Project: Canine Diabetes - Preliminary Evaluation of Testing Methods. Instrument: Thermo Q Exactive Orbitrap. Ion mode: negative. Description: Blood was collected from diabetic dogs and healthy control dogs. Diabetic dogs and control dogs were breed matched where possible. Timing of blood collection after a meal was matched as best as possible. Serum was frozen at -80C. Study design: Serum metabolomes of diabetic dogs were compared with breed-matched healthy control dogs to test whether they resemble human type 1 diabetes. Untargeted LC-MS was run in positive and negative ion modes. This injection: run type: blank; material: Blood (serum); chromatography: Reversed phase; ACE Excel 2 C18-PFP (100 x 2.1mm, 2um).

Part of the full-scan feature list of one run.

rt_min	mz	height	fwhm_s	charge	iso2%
16.62	112.9986	9.0e4	5	-	-
16.63	116.8948	1.5e5	13	-	-
16.63	138.0671	5.8e4	1	-	-
16.63	90.0093	4.8e4	2	-	-
16.63	184.0627	4.0e4	1	-	-
16.63	177.0780	3.4e4	1	-	-
16.63	225.7958	3.3e4	12	-	-
16.63	140.0468	3.2e4	1	-	-
16.64	117.0604	8.3e4	2	-	-
16.64	116.7984	5.3e4	2	-	-
16.64	93.0203	3.2e4	3	-	-
16.65	902.5219	1.5e5	59	-	-
16.66	184.0629	3.2e4	1	-	-
16.66	288.8367	3.2e4	5	-	-
16.67	117.0606	8.3e4	2	-	-
16.68	116.7986	5.6e4	2	-	-
16.68	223.7981	5.2e4	53	-	-
16.68	166.0404	3.8e4	3	-	-
16.68	117.0458	3.7e4	1	-	-
16.68	165.0407	2.8e5	5	-	-
16.69	655.1590	1.6e5	3	1	41
16.69	91.0217	4.9e4	4	-	-
16.69	116.7953	7.8e4	3	-	-
16.69	240.0597	5.4e4	5	-	-
16.69	223.0280	3.7e4	7	-	-
16.69	297.0467	3.7e4	2	-	-
16.71	161.0467	3.4e4	1	-	-
16.72	112.9986	1.1e5	3	-	-
16.73	903.5244	8.4e4	57	-	-
16.73	117.0623	5.7e4	2	-	-
16.75	99.9253	2.9e5	11	-	-
16.75	816.5821	4.2e4	3	-	-
16.75	142.9241	3.7e4	28	-	-
16.75	330.8989	3.2e4	2	-	-
16.75	93.0203	3.6e4	3	-	-
16.76	876.5007	7.5e4	32	-	-
16.76	167.0365	4.8e4	3	-	-
16.76	144.0316	3.7e4	5	-	-
16.76	880.6056	2.8e5	60	-	-
16.77	864.5776	4.1e4	4	-	-
16.77	89.0239	7.3e4	18	-	-
16.77	195.9057	3.6e4	22	-	-
16.78	98.9389	2.3e5	21	-	-
16.78	806.5819	5.7e4	50	-	-
16.78	102.9377	4.8e4	28	-	-
16.78	952.5309	3.6e4	3	-	-
16.78	342.8547	3.5e4	9	-	-
16.78	832.5988	2.1e5	56	-	-
16.78	116.7980	5.5e4	2	-	-
16.79	208.8247	7.3e4	98	-	-
16.79	141.0669	4.2e4	22	-	-
16.79	99.9253	3.0e5	2	-	-
16.79	116.8949	1.4e5	15	-	-
16.79	118.9922	7.6e4	127	-	-
16.79	778.5591	3.2e4	1	-	-
16.80	141.9237	2.6e5	113	-	-
16.80	119.9330	5.8e4	159	-	-
16.81	142.9290	3.3e5	221	-	-
16.81	138.8905	1.4e5	112	1	-
16.81	116.9635	1.4e5	10	-	-
16.81	128.9285	4.5e4	16	-	-
16.81	904.5258	3.7e4	23	-	-
16.81	99.9253	2.7e5	1	-	-
16.81	82.0406	3.4e4	2	-	-
16.81	93.0203	3.4e4	4	-	-
16.82	117.0626	4.3e4	2	-	-
16.82	881.6100	1.5e5	56	-	-
16.82	538.1271	4.0e4	15	1	-
16.82	325.1838	3.4e4	2	-	-
16.82	311.1685	3.3e4	12	-	-
16.82	262.9112	7.1e4	102	-	-
16.82	212.9790	6.3e4	28	-	-
16.83	155.8656	6.0e4	23	-	-
16.83	284.8413	3.8e4	11	-	-
16.83	142.8968	3.2e4	3	-	-
16.84	896.5629	5.3e4	22	-	-
16.84	137.9668	4.4e4	17	-	-
16.85	155.8741	4.3e4	6	-	-
16.85	158.9408	4.2e4	12	-	-
16.85	116.9618	1.5e5	28	-	-
16.85	197.8078	6.4e4	17	-	-
16.85	340.8591	4.3e4	23	-	-
16.85	171.8313	6.9e4	20	-	-
16.85	195.8109	5.5e4	12	-	-
16.85	901.5087	4.7e4	23	-	-
16.85	98.9065	4.4e4	12	-	-
16.85	845.5635	3.8e4	9	-	-
16.86	169.8340	1.4e5	21	-	-
16.86	104.9287	1.2e5	247	-	-
16.86	176.8841	9.1e4	98	-	-
16.86	144.0316	4.2e4	8	-	-
16.86	161.9352	1.1e5	29	1	-
16.87	167.0364	4.6e4	6	-	-
16.88	260.9160	1.8e5	294	-	-
16.88	148.9387	1.1e5	260	-	-
16.88	899.5833	5.1e4	44	-	-
16.88	116.7956	7.1e4	3	-	-
16.88	201.9061	4.5e4	18	-	-
16.88	127.0148	6.5e4	19	-	-
16.89	99.9253	2.8e5	10	-	-
16.89	210.8209	5.9e4	27	-	-
16.89	93.0203	4.8e4	5	-	-
16.89	100.0037	3.8e4	9	-	-
16.89	199.8050	3.4e4	8	-	-
16.89	195.9259	3.2e4	1	-	-
16.89	112.9986	1.5e5	6	-	-
16.89	130.8779	5.3e4	19	-	-
16.90	162.9823	2.2e5	67	-	-
16.90	80.9743	1.4e5	27	-	-
16.90	875.4934	1.3e5	24	-	-
16.90	792.5308	1.0e5	17	-	-
16.90	114.0196	3.6e4	10	-	-
16.90	94.9804	3.3e4	3	-	-
16.90	102.9327	2.0e5	46	-	-
16.90	167.8366	1.2e5	18	-	-
16.90	138.8601	9.5e4	26	-	-
16.90	150.9163	6.9e4	270	-	-
16.90	182.9212	6.5e4	111	-	-
16.90	146.9658	6.1e4	16	-	-
16.90	140.8872	4.4e4	25	-	-
16.90	196.9215	5.9e4	121	-	-
16.90	144.9916	5.4e4	39	-	-
16.91	872.5636	3.9e4	12	-	-
16.91	197.9630	3.5e4	12	-	-
16.91	117.0598	6.1e4	3	-	-
16.91	180.9234	4.1e4	13	-	-
16.91	174.8870	2.4e5	128	-	-
16.91	117.0627	5.8e4	1	-	-
16.91	833.6022	5.4e4	44	-	-
16.92	898.5794	8.3e4	48	-	-
16.92	168.9893	7.2e4	22	-	-
16.92	805.5778	1.9e5	50	-	-
16.92	293.1764	3.5e4	6	-	-
16.93	874.4910	2.0e5	25	-	-
16.93	818.5415	4.9e4	5	-	-
16.93	838.5967	4.5e4	11	-	-
16.93	942.4770	3.3e4	9	-	-
16.94	182.8999	1.2e5	26	-	-
16.94	92.9279	6.8e4	23	-	-
16.94	172.8709	4.1e4	18	-	-
16.94	165.8944	4.3e4	13	-	-
16.95	829.5789	3.2e5	30	-	-
16.95	820.5608	8.1e4	29	1	-
16.95	119.9469	6.8e4	16	-	-
16.95	128.8815	6.3e4	21	-	-
16.95	354.8285	3.8e4	5	-	-
16.95	162.8423	3.7e4	9	-	-
16.95	92.0066	2.0e5	36	-	-
16.95	150.9343	4.8e4	76	-	-
16.95	164.8389	4.6e4	15	-	-
16.96	213.0151	1.2e5	31	-	-
16.96	138.9706	4.0e4	13	-	-
16.96	193.9323	3.9e4	24	-	-
16.96	184.8967	8.1e4	25	-	-
16.96	535.1778	3.3e4	5	-	-
16.97	250.8873	4.1e4	17	-	-
16.97	196.0250	8.5e4	28	-	-
16.97	89.0239	8.2e4	13	-	-
16.97	137.9864	6.0e4	25	-	-
16.97	121.9997	1.2e5	51	-	-
16.97	252.9032	8.6e4	126	-	-
16.98	882.6182	8.9e4	47	-	-
16.98	871.5509	7.3e4	18	-	-
16.98	98.9389	2.1e5	2	-	-
16.98	129.9758	2.0e5	35	-	-
16.99	175.8871	4.2e4	3	-	-
16.99	194.9057	2.1e5	241	-	-
16.99	883.6247	4.1e4	1	-	-
16.99	116.7954	3.9e4	2	-	-
17.00	328.9036	7.1e4	84	-	-
17.00	794.5340	6.6e4	14	-	-
17.00	793.5349	5.3e4	15	-	-
17.00	117.0601	5.2e4	1	-	-
17.00	94.9248	3.4e4	6	-	-
17.00	822.5629	3.8e4	14	-	-
17.00	170.9442	3.6e4	10	-	-
17.00	113.9890	1.8e5	333	-	-
17.00	877.5046	3.6e4	1	-	-
17.02	240.1001	4.2e4	1	-	-
17.02	211.0737	2.9e5	2	-	-
17.02	174.0784	2.7e5	1	-	-
17.02	98.0356	2.5e5	2	-	-
17.02	176.0577	2.4e5	1	-	-
17.02	148.0628	1.9e5	2	-	-
17.02	173.0586	1.8e5	2	-	-
17.02	184.0512	1.8e5	2	-	-
17.02	126.0309	1.5e5	2	-	-
17.02	175.0508	1.4e5	2	-	-
17.02	202.0734	1.3e5	1	-	-
17.02	151.0260	1.3e5	2	-	-
17.02	187.0739	1.3e5	1	-	-
17.02	198.0667	1.3e5	1	-	-
17.02	177.0416	1.2e5	2	-	-
17.02	173.0350	1.2e5	2	-	-
17.02	215.0685	1.2e5	1	-	-
17.02	136.0391	9.5e4	2	-	-
17.02	238.0841	8.4e4	1	-	-
17.02	164.0578	8.0e4	1	-	-
17.02	201.0530	7.9e4	2	-	-
17.02	190.0370	6.5e4	1	-	-
